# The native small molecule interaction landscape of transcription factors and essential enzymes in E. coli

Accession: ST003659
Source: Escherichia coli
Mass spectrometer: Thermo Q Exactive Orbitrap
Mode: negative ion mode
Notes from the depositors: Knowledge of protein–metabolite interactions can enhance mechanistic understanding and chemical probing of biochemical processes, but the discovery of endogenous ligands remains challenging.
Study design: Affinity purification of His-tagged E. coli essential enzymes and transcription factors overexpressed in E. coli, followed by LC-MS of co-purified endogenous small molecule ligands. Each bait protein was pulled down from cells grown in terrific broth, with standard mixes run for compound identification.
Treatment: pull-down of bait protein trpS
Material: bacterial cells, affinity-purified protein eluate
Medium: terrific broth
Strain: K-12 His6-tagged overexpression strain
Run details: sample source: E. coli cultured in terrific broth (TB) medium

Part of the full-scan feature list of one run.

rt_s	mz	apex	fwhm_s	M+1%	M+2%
162	123.055	8.7e3	6	-	-
164	116.024	1.1e4	8	-	-
164	120.081	1.0e4	27	-	-
164	231.175	9.2e3	24	-	-
165	118.050	3.0e4	100	-	-
165	134.922	1.3e4	53	-	-
165	193.107	9.9e3	12	-	-
166	114.055	3.4e4	320	-	-
166	125.898	1.9e4	15	-	-
166	168.910	1.4e4	56	-	-
166	121.069	1.1e4	10	-	-
166	236.173	9.7e3	10	-	-
167	176.894	1.2e4	19	-	-
167	225.076	1.1e4	10	-	-
167	205.086	1.1e4	6	-	-
169	118.997	1.0e4	13	-	-
170	162.076	2.5e4	314	-	-
170	186.938	1.0e4	8	-	-
171	286.002	1.6e4	74	-	-
171	191.070	1.2e4	21	-	-
171	186.157	1.1e4	21	-	-
171	249.097	1.1e4	6	-	-
171	132.995	1.1e4	19	-	-
173	197.902	1.4e4	73	-	-
173	196.024	1.3e4	32	-	-
173	178.079	1.1e4	28	-	-
173	211.060	1.0e4	12	-	-
174	150.063	1.5e4	110	-	-
174	247.170	1.5e4	74	-	-
174	193.050	1.1e4	6	-	-
174	456.803	1.0e4	15	-	-
175	209.154	1.5e4	29	-	-
175	255.160	1.4e4	118	-	-
175	405.286	1.2e4	17	-	-
176	133.065	1.4e4	67	-	-
176	180.066	1.4e4	38	-	-
176	153.966	1.3e4	32	-	-
176	221.118	1.1e4	22	-	-
176	214.152	1.0e4	13	-	-
178	293.175	1.4e4	86	-	-
